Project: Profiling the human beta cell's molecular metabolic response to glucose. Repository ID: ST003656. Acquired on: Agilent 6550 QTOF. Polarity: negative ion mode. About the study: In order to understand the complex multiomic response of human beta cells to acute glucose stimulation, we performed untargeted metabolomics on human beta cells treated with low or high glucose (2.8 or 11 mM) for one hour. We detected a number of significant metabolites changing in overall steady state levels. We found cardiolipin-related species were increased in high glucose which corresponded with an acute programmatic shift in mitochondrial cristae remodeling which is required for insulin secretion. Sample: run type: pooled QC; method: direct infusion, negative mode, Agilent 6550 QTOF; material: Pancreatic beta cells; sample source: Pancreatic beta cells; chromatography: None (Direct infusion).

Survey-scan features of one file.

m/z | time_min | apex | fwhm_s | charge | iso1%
816.531 | 0.15 | 2.9e4 | 7 | 1 | 51
430.831 | 0.15 | 2.8e4 | 8 | - | -
830.849 | 0.15 | 2.7e4 | 7 | - | -
832.846 | 0.15 | 2.5e4 | 7 | - | -
846.820 | 0.15 | 2.5e4 | 7 | - | -
662.897 | 0.15 | 2.1e4 | 8 | - | -
416.978 | 0.15 | 1.8e4 | 7 | - | -
704.885 | 0.15 | 1.8e4 | 7 | - | -
740.719 | 0.15 | 1.7e4 | 6 | - | -
680.574 | 0.15 | 1.7e4 | 5 | - | -
514.807 | 0.15 | 1.6e4 | 6 | - | -
460.196 | 0.15 | 1.5e4 | 10 | - | -
850.814 | 0.15 | 1.5e4 | 4 | - | -
390.239 | 0.16 | 1.7e5 | 7 | 1 | 25
436.984 | 0.16 | 8.6e4 | 9 | - | -
249.080 | 0.16 | 7.9e4 | 8 | - | -
612.757 | 0.16 | 7.8e4 | 7 | 3 | 74
218.893 | 0.16 | 7.6e4 | 7 | - | -
302.869 | 0.16 | 7.5e4 | 9 | - | -
488.790 | 0.16 | 7.3e4 | 7 | - | -
502.763 | 0.16 | 6.3e4 | 6 | - | -
396.993 | 0.16 | 6.3e4 | 8 | - | -
614.754 | 0.16 | 6.0e4 | 7 | 3 | 63
320.837 | 0.16 | 5.9e4 | 6 | - | -
644.698 | 0.16 | 5.8e4 | 6 | - | -
438.982 | 0.16 | 5.7e4 | 8 | - | -
536.932 | 0.16 | 4.9e4 | 7 | - | -
538.928 | 0.16 | 4.9e4 | 7 | - | -
220.890 | 0.16 | 4.9e4 | 7 | - | -
494.943 | 0.16 | 4.4e4 | 6 | - | -
496.940 | 0.16 | 4.2e4 | 6 | - | -
265.147 | 0.16 | 3.8e4 | 9 | - | -
444.806 | 0.16 | 3.2e4 | 7 | - | -
357.002 | 0.16 | 2.9e4 | 6 | - | -
673.044 | 0.16 | 2.9e4 | 6 | - | -
456.949 | 0.16 | 2.7e4 | 6 | - | -
596.888 | 0.16 | 2.7e4 | 6 | - | -
454.185 | 0.16 | 2.3e4 | 8 | - | -
818.487 | 0.16 | 2.3e4 | 5 | - | -
280.952 | 0.16 | 2.2e4 | 7 | - | -
862.790 | 0.16 | 2.1e4 | 6 | - | -
866.785 | 0.16 | 2.1e4 | 6 | - | -
594.891 | 0.16 | 2.1e4 | 5 | - | -
310.789 | 0.16 | 2.0e4 | 3 | - | -
680.864 | 0.16 | 1.9e4 | 6 | - | -
622.905 | 0.16 | 1.9e4 | 6 | - | -
620.909 | 0.16 | 1.8e4 | 7 | - | -
664.894 | 0.16 | 1.8e4 | 8 | - | -
754.693 | 0.16 | 1.8e4 | 6 | - | -
638.876 | 0.16 | 1.8e4 | 5 | - | -
722.852 | 0.16 | 1.6e4 | 6 | - | -
209.155 | 0.16 | 1.5e4 | 12 | - | -
410.226 | 0.17 | 1.5e6 | 12 | - | -
295.051 | 0.17 | 1.4e6 | 9 | 1 | 18
412.221 | 0.17 | 1.3e6 | 8 | 1 | 38
411.225 | 0.17 | 1.1e6 | 8 | - | -
92.928 | 0.17 | 9.7e5 | 6 | - | -
298.943 | 0.17 | 7.8e5 | 8 | 1 | 6
94.925 | 0.17 | 7.3e5 | 6 | - | -
410.323 | 0.17 | 2.8e5 | 6 | - | -
410.299 | 0.17 | 1.9e5 | 6 | - | -
353.008 | 0.17 | 1.9e5 | 6 | 1 | 10
252.830 | 0.17 | 1.5e5 | 5 | - | -
96.922 | 0.17 | 1.5e5 | 6 | - | -
410.967 | 0.17 | 1.5e5 | 6 | - | -
268.801 | 0.17 | 1.4e5 | 4 | - | -
412.964 | 0.17 | 1.4e5 | 6 | - | -
470.923 | 0.17 | 1.3e5 | 6 | - | -
435.957 | 0.17 | 1.3e5 | 9 | - | -
250.833 | 0.17 | 1.2e5 | 5 | - | -
344.858 | 0.17 | 1.1e5 | 9 | - | -
311.023 | 0.17 | 1.0e5 | 8 | - | -
468.925 | 0.17 | 1.0e5 | 5 | - | -
234.863 | 0.17 | 9.4e4 | 6 | - | -
236.860 | 0.17 | 9.3e4 | 6 | - | -
486.793 | 0.17 | 8.7e4 | 7 | - | -
646.695 | 0.17 | 8.2e4 | 6 | - | -
266.804 | 0.17 | 8.0e4 | 4 | - | -
662.665 | 0.17 | 8.0e4 | 6 | - | -
270.798 | 0.17 | 8.0e4 | 5 | - | -
452.955 | 0.17 | 7.9e4 | 6 | - | -
454.952 | 0.17 | 7.7e4 | 6 | - | -
378.795 | 0.17 | 7.4e4 | 6 | - | -
254.827 | 0.17 | 7.3e4 | 5 | - | -
362.825 | 0.17 | 7.1e4 | 6 | - | -
504.760 | 0.17 | 7.1e4 | 6 | - | -
318.840 | 0.17 | 6.7e4 | 6 | - | -
472.919 | 0.17 | 6.5e4 | 5 | - | -
678.636 | 0.17 | 6.3e4 | 5 | - | -
376.798 | 0.17 | 6.3e4 | 6 | - | -
520.731 | 0.17 | 5.9e4 | 6 | - | -
394.766 | 0.17 | 5.9e4 | 5 | - | -
570.869 | 0.17 | 5.8e4 | 5 | - | -
680.633 | 0.17 | 5.8e4 | 5 | - | -
664.662 | 0.17 | 5.7e4 | 5 | - | -
336.807 | 0.17 | 5.5e4 | 6 | - | -
528.881 | 0.17 | 5.2e4 | 5 | - | -
402.817 | 0.17 | 5.0e4 | 7 | - | -
696.604 | 0.17 | 4.9e4 | 5 | - | -
554.899 | 0.17 | 4.9e4 | 6 | - | -
368.748 | 0.17 | 4.8e4 | 4 | - | -
171.012 | 0.17 | 4.7e4 | 8 | - | -
334.811 | 0.17 | 4.7e4 | 5 | - | -
313.021 | 0.17 | 4.7e4 | 8 | - | -
352.778 | 0.17 | 4.5e4 | 5 | - | -
660.668 | 0.17 | 4.4e4 | 6 | - | -
694.607 | 0.17 | 4.4e4 | 5 | - | -
414.961 | 0.17 | 4.4e4 | 6 | - | -
518.734 | 0.17 | 4.3e4 | 6 | - | -
410.736 | 0.17 | 4.3e4 | 5 | - | -
404.813 | 0.17 | 4.1e4 | 6 | - | -
536.701 | 0.17 | 4.1e4 | 5 | - | -
134.916 | 0.17 | 4.0e4 | 7 | - | -
392.769 | 0.17 | 4.0e4 | 5 | - | -
572.866 | 0.17 | 3.9e4 | 5 | - | -
568.873 | 0.17 | 3.8e4 | 5 | - | -
586.840 | 0.17 | 3.8e4 | 5 | - | -
432.202 | 0.17 | 3.8e4 | 6 | - | -
370.745 | 0.17 | 3.7e4 | 4 | - | -
420.784 | 0.17 | 3.7e4 | 6 | - | -
522.728 | 0.17 | 3.7e4 | 5 | - | -
530.878 | 0.17 | 3.7e4 | 5 | - | -
552.902 | 0.17 | 3.6e4 | 6 | - | -
512.911 | 0.17 | 3.6e4 | 6 | - | -
418.787 | 0.17 | 3.5e4 | 6 | - | -
676.639 | 0.17 | 3.4e4 | 5 | - | -
396.763 | 0.17 | 3.4e4 | 5 | - | -
380.792 | 0.17 | 3.4e4 | 5 | - | -
506.757 | 0.17 | 3.3e4 | 6 | - | -
880.758 | 0.17 | 3.3e4 | 6 | - | -
864.787 | 0.17 | 3.3e4 | 6 | - | -
526.884 | 0.17 | 3.3e4 | 5 | - | -
238.857 | 0.17 | 3.2e4 | 6 | - | -
682.629 | 0.17 | 3.2e4 | 5 | - | -
350.781 | 0.17 | 3.2e4 | 4 | - | -
712.575 | 0.17 | 3.1e4 | 4 | - | -
588.837 | 0.17 | 3.1e4 | 4 | - | -
436.754 | 0.17 | 3.1e4 | 5 | - | -
326.759 | 0.17 | 3.1e4 | 4 | - | -
412.734 | 0.17 | 3.0e4 | 4 | - | -
848.817 | 0.17 | 2.9e4 | 7 | - | -
896.728 | 0.17 | 2.9e4 | 5 | - | -
150.887 | 0.17 | 2.9e4 | 4 | - | -
538.698 | 0.17 | 2.9e4 | 5 | - | -
580.917 | 0.17 | 2.9e4 | 7 | - | -
698.600 | 0.17 | 2.9e4 | 4 | - | -
898.726 | 0.17 | 2.8e4 | 5 | - | -
354.775 | 0.17 | 2.8e4 | 4 | - | -
124.007 | 0.17 | 2.7e4 | 9 | - | -
366.751 | 0.17 | 2.7e4 | 4 | - | -
136.913 | 0.17 | 2.6e4 | 6 | - | -
510.914 | 0.17 | 2.6e4 | 6 | - | -
328.756 | 0.17 | 2.6e4 | 4 | - | -
446.802 | 0.17 | 2.6e4 | 7 | - | -
294.819 | 0.17 | 2.6e4 | 4 | - | -
210.842 | 0.17 | 2.5e4 | 4 | - | -
882.755 | 0.17 | 2.5e4 | 6 | - | -
272.795 | 0.17 | 2.5e4 | 4 | - | -
152.884 | 0.17 | 2.5e4 | 4 | - | -
710.578 | 0.17 | 2.5e4 | 4 | - | -
338.804 | 0.17 | 2.5e4 | 4 | - | -
671.047 | 0.17 | 2.5e4 | 6 | - | -
671.266 | 0.17 | 2.4e4 | 5 | - | -
666.659 | 0.17 | 2.4e4 | 4 | - | -
486.896 | 0.17 | 2.4e4 | 4 | - | -
646.795 | 0.17 | 2.4e4 | 4 | - | -
534.705 | 0.17 | 2.3e4 | 4 | - | -
208.845 | 0.17 | 2.3e4 | 3 | - | -
644.798 | 0.17 | 2.3e4 | 3 | - | -
914.696 | 0.17 | 2.3e4 | 4 | - | -
584.843 | 0.17 | 2.2e4 | 4 | - | -
746.511 | 0.17 | 2.2e4 | 7 | - | -
728.547 | 0.17 | 2.2e4 | 4 | - | -
556.896 | 0.17 | 2.2e4 | 5 | - | -
364.821 | 0.17 | 2.2e4 | 6 | - | -
726.546 | 0.17 | 2.2e4 | 6 | - | -
135.895 | 0.17 | 2.2e4 | 11 | - | -
552.673 | 0.17 | 2.1e4 | 4 | - | -
434.757 | 0.17 | 2.1e4 | 4 | - | -
554.669 | 0.17 | 2.1e4 | 3 | - | -
408.740 | 0.17 | 2.1e4 | 3 | - | -
292.822 | 0.17 | 2.1e4 | 4 | - | -
912.699 | 0.17 | 2.1e4 | 4 | - | -
460.776 | 0.17 | 2.1e4 | 6 | - | -
478.742 | 0.17 | 2.1e4 | 4 | - | -
452.725 | 0.17 | 2.1e4 | 4 | - | -
428.937 | 0.17 | 2.1e4 | 4 | - | -
930.667 | 0.17 | 2.0e4 | 4 | - | -
426.940 | 0.17 | 2.0e4 | 4 | - | -
714.572 | 0.17 | 1.9e4 | 3 | - | -
692.610 | 0.17 | 1.9e4 | 3 | - | -
317.032 | 0.17 | 1.9e4 | 9 | - | -
731.003 | 0.17 | 1.8e4 | 4 | - | -
108.902 | 0.17 | 1.8e4 | 4 | - | -
878.761 | 0.17 | 1.8e4 | 4 | - | -
313.191 | 0.17 | 1.8e4 | 4 | - | -
514.908 | 0.17 | 1.8e4 | 3 | - | -
438.751 | 0.17 | 1.8e4 | 4 | - | -
341.222 | 0.17 | 1.7e4 | 3 | - | -
476.746 | 0.17 | 1.7e4 | 3 | - | -
322.833 | 0.17 | 1.7e4 | 4 | - | -
276.851 | 0.17 | 1.7e4 | 4 | - | -
422.781 | 0.17 | 1.6e4 | 4 | - | -
738.822 | 0.17 | 1.6e4 | 4 | - | -
696.835 | 0.17 | 1.5e4 | 4 | - | -
678.868 | 0.17 | 1.5e4 | 4 | - | -
878.521 | 0.17 | 1.4e4 | 4 | - | -
955.971 | 0.19 | 2.6e5 | 7 | 1 | 20
437.240 | 0.19 | 1.6e5 | 6 | 1 | 24
61.988 | 0.19 | 1.5e5 | 6 | - | -
421.143 | 0.19 | 8.0e4 | 6 | 1 | 26
360.828 | 0.19 | 7.4e4 | 6 | - | -
628.728 | 0.19 | 6.7e4 | 6 | - | -
478.973 | 0.19 | 6.0e4 | 9 | - | -
346.855 | 0.19 | 5.7e4 | 8 | - | -
480.970 | 0.19 | 5.2e4 | 9 | - | -
648.692 | 0.19 | 4.6e4 | 6 | - | -
304.866 | 0.19 | 4.6e4 | 7 | - | -
462.773 | 0.19 | 2.4e4 | 6 | - | -
490.786 | 0.19 | 2.3e4 | 6 | - | -
368.982 | 0.19 | 1.9e4 | 5 | - | -
494.713 | 0.19 | 1.8e4 | 3 | - | -
530.778 | 0.19 | 1.7e4 | 5 | - | -
540.926 | 0.19 | 1.7e4 | 4 | - | -
546.748 | 0.19 | 1.5e4 | 4 | - | -
215.033 | 0.20 | 6.0e5 | 8 | 1 | 8
596.787 | 0.20 | 8.2e4 | 8 | - | -
630.724 | 0.20 | 7.4e4 | 7 | - | -
386.846 | 0.20 | 7.3e4 | 9 | - | -
321.173 | 0.20 | 5.7e4 | 9 | - | -
135.045 | 0.20 | 5.4e4 | 9 | - | -
388.843 | 0.20 | 4.1e4 | 8 | - | -
632.721 | 0.20 | 3.2e4 | 7 | - | -
578.920 | 0.20 | 3.0e4 | 7 | - | -
426.216 | 0.20 | 2.3e4 | 6 | - | -
772.660 | 0.20 | 2.1e4 | 6 | - | -
738.722 | 0.20 | 2.1e4 | 7 | - | -
756.689 | 0.20 | 2.1e4 | 6 | - | -
311.168 | 0.20 | 2.0e4 | 11 | - | -
616.751 | 0.20 | 1.9e4 | 6 | - | -
528.782 | 0.20 | 1.9e4 | 7 | - | -
722.750 | 0.20 | 1.9e4 | 7 | 3 | 82
95.952 | 0.20 | 1.8e4 | 12 | - | -
706.881 | 0.20 | 1.7e4 | 7 | - | -
770.663 | 0.20 | 1.6e4 | 4 | - | -
260.883 | 0.20 | 1.6e4 | 8 | - | -
328.887 | 0.21 | 2.2e5 | 9 | - | -
134.895 | 0.21 | 1.9e5 | 11 | - | -
454.851 | 0.21 | 1.4e5 | 9 | - | -
370.875 | 0.21 | 1.2e5 | 9 | - | -
286.900 | 0.21 | 9.0e4 | 9 | - | -
136.892 | 0.21 | 6.6e4 | 10 | - | -
428.835 | 0.21 | 5.9e4 | 9 | - | -
76.957 | 0.21 | 5.7e4 | 9 | - | -
330.884 | 0.21 | 5.3e4 | 9 | - | -
156.996 | 0.21 | 4.9e4 | 16 | - | -
110.976 | 0.21 | 4.6e4 | 9 | - | -
124.966 | 0.21 | 4.2e4 | 3 | - | -
195.981 | 0.21 | 3.1e4 | 11 | - | -
372.872 | 0.21 | 3.1e4 | 8 | - | -
246.907 | 0.21 | 2.7e4 | 8 | - | -
554.799 | 0.21 | 2.6e4 | 8 | - | -
288.897 | 0.21 | 2.1e4 | 8 | - | -
132.030 | 0.21 | 1.9e4 | 10 | - | -
137.032 | 0.21 | 1.6e4 | 10 | - | -
570.770 | 0.21 | 1.5e4 | 6 | - | -
405.171 | 0.22 | 1.6e5 | 12 | 1 | 24
202.923 | 0.22 | 1.5e5 | 9 | - | -
244.911 | 0.22 | 9.3e4 | 9 | - | -
571.164 | 0.22 | 7.1e4 | 12 | 1 | 33
123.969 | 0.22 | 5.6e4 | 5 | - | -
89.024 | 0.22 | 2.7e4 | 12 | - | -
133.014 | 0.22 | 1.9e4 | 5 | - | -
656.971 | 0.22 | 1.5e4 | 4 | - | -
802.573 | 0.22 | 1.5e4 | 8 | - | -
111.008 | 0.22 | 1.3e4 | 4 | - | -
237.148 | 0.23 | 9.5e5 | 9 | - | -
186.952 | 0.23 | 6.9e5 | 10 | - | -
255.233 | 0.23 | 5.0e5 | 14 | 1 | 20
60.987 | 0.23 | 9.2e4 | 12 | - | -
377.253 | 0.23 | 2.1e4 | 12 | - | -
172.036 | 0.23 | 1.5e4 | 6 | - | -
406.046 | 0.23 | 1.5e4 | 5 | - | -
170.833 | 0.23 | 1.4e4 | 4 | - | -
265.108 | 0.23 | 1.4e4 | 6 | - | -
237.106 | 0.25 | 1.5e6 | 7 | - | -
374.249 | 0.25 | 1.5e6 | 15 | - | -
375.248 | 0.25 | 1.1e6 | 14 | - | -
144.963 | 0.25 | 3.6e4 | 11 | - | -
364.058 | 0.25 | 1.9e4 | 6 | - | -
665.123 | 0.25 | 1.9e4 | 5 | - | -
476.191 | 0.25 | 1.7e4 | 5 | - | -
707.111 | 0.25 | 1.6e4 | 4 | - | -
418.207 | 0.25 | 1.4e4 | 5 | - | -
439.217 | 0.25 | 1.3e4 | 5 | - | -
414.256 | 0.26 | 2.8e4 | 13 | - | -
799.584 | 0.26 | 2.1e4 | 9 | - | -
741.570 | 0.26 | 1.6e4 | 8 | - | -
838.553 | 0.26 | 1.6e4 | 6 | - | -
772.565 | 0.26 | 1.6e4 | 9 | - | -
347.963 | 0.26 | 1.5e4 | 5 | - | -
222.922 | 0.26 | 1.3e4 | 6 | - | -
180.934 | 0.27 | 1.7e4 | 9 | - | -
825.599 | 0.27 | 1.7e4 | 9 | 1 | 75
514.263 | 0.27 | 1.6e4 | 7 | - | -
840.568 | 0.27 | 1.4e4 | 6 | - | -
139.007 | 0.28 | 9.2e4 | 16 | - | -
666.450 | 0.28 | 1.8e4 | 9 | 1 | 44
398.102 | 0.29 | 7.2e4 | 6 | 1 | 15
345.087 | 0.29 | 4.1e4 | 6 | 1 | 16
652.435 | 0.29 | 2.0e4 | 14 | 1 | 44
279.232 | 0.29 | 1.9e4 | 16 | - | -
117.928 | 0.29 | 1.9e4 | 14 | - | -
325.081 | 0.29 | 1.8e4 | 6 | - | -
680.465 | 0.29 | 1.5e4 | 8 | 1 | 39
440.090 | 0.29 | 1.5e4 | 6 | - | -
305.075 | 0.29 | 1.5e4 | 6 | - | -
376.120 | 0.29 | 1.4e4 | 6 | - | -
100.933 | 0.31 | 9.7e4 | 15 | - | -
112.985 | 0.31 | 2.2e4 | 10 | - | -
488.236 | 0.31 | 1.7e4 | 9 | - | -
115.920 | 0.32 | 2.2e5 | 14 | - | -
99.925 | 0.32 | 2.1e5 | 15 | - | -
158.975 | 0.32 | 9.0e4 | 13 | 1 | 13
80.980 | 0.32 | 5.2e4 | 15 | - | -
534.226 | 0.32 | 2.1e4 | 11 | 1 | 39
101.933 | 0.32 | 1.4e4 | 13 | - | -
113.926 | 0.32 | 1.4e4 | 12 | - | -
132.923 | 0.33 | 4.6e4 | 15 | - | -
94.980 | 0.33 | 3.4e4 | 21 | - | -
138.023 | 0.34 | 1.0e6 | 21 | - | -
119.924 | 0.34 | 5.5e4 | 18 | - | -
513.273 | 0.34 | 4.3e4 | 9 | - | -
180.989 | 0.34 | 1.7e4 | 20 | - | -
118.924 | 0.35 | 4.5e5 | 18 | - | -
78.965 | 0.35 | 7.6e4 | 20 | - | -
100.951 | 0.35 | 2.1e4 | 20 | - | -
115.076 | 0.35 | 1.3e4 | 18 | - | -
180.011 | 0.37 | 2.5e4 | 18 | - | -
120.922 | 0.37 | 1.6e4 | 17 | - | -
140.019 | 0.38 | 6.4e4 | 19 | - | -
93.034 | 0.38 | 2.1e4 | 19 | - | -
229.922 | 0.38 | 1.8e4 | 18 | - | -
130.992 | 0.38 | 1.7e4 | 19 | - | -
245.917 | 0.39 | 2.6e4 | 18 | - | -
226.013 | 0.39 | 2.0e4 | 14 | - | -
140.960 | 0.39 | 1.4e4 | 17 | - | -
149.979 | 0.39 | 1.3e4 | 14 | - | -
98.972 | 0.40 | 5.3e5 | 19 | - | -
139.024 | 0.40 | 8.9e4 | 20 | - | -
282.251 | 0.40 | 2.9e4 | 21 | - | -
299.034 | 0.41 | 1.7e4 | 16 | - | -
151.996 | 0.41 | 1.5e4 | 14 | - | -
96.976 | 0.43 | 2.4e5 | 21 | - | -
87.003 | 0.43 | 1.5e4 | 17 | - | -
942.004 | 0.43 | 1.3e4 | 17 | - | -
693.970 | 0.44 | 1.6e4 | 17 | - | -
357.930 | 0.45 | 4.6e4 | 19 | - | -
97.975 | 0.45 | 1.4e4 | 18 | - | -
581.957 | 0.46 | 2.9e4 | 18 | - | -
137.026 | 0.46 | 1.6e4 | 16 | - | -
99.971 | 0.49 | 3.2e4 | 18 | - | -
152.992 | 0.50 | 3.2e4 | 14 | - | -
469.943 | 0.50 | 2.4e4 | 19 | - | -
100.967 | 0.52 | 4.4e5 | 10 | - | -
940.000 | 0.52 | 4.2e5 | 19 | 1 | 18
168.972 | 0.52 | 2.3e5 | 6 | - | -
167.975 | 0.52 | 5.3e4 | 5 | - | -
715.972 | 0.52 | 3.7e4 | 19 | - | -
93.017 | 0.52 | 3.7e4 | 21 | - | -
102.964 | 0.52 | 1.7e4 | 9 | - | -
169.971 | 0.52 | 1.6e4 | 6 | - | -
101.967 | 0.53 | 2.8e4 | 9 | - | -
497.172 | 0.56 | 9.2e5 | 4 | 1 | 24
321.067 | 0.56 | 3.0e5 | 13 | 1 | 21
363.055 | 0.56 | 2.8e5 | 4 | - | -
475.189 | 0.56 | 1.9e5 | 3 | - | -
301.061 | 0.56 | 1.4e5 | 12 | - | -
798.581 | 0.56 | 1.0e5 | 4 | 1 | 45
539.159 | 0.56 | 9.9e4 | 2 | - | -
796.563 | 0.56 | 9.8e4 | 4 | 1 | 44
385.037 | 0.56 | 8.8e4 | 4 | - | -
242.079 | 0.56 | 8.7e4 | 12 | - | -
824.596 | 0.56 | 8.3e4 | 4 | 1 | 51
180.935 | 0.56 | 6.6e4 | 3 | - | -
168.028 | 0.56 | 6.5e4 | 12 | - | -
623.135 | 0.56 | 6.5e4 | 3 | - | -
776.559 | 0.56 | 5.9e4 | 11 | 1 | 43
417.154 | 0.56 | 5.6e4 | 12 | - | -
778.574 | 0.56 | 5.3e4 | 11 | - | -
665.123 | 0.56 | 4.9e4 | 3 | - | -
222.922 | 0.56 | 4.8e4 | 3 | - | -
741.569 | 0.56 | 3.9e4 | 4 | - | -
772.565 | 0.56 | 3.7e4 | 4 | - | -
848.594 | 0.56 | 3.7e4 | 4 | - | -
345.087 | 0.56 | 3.3e4 | 2 | - | -
112.930 | 0.56 | 1.8e4 | 2 | - | -
612.345 | 0.57 | 1.3e6 | 12 | 1 | 54
375.248 | 0.57 | 1.1e6 | 13 | 1 | 18
259.073 | 0.57 | 7.8e5 | 12 | 1 | 10
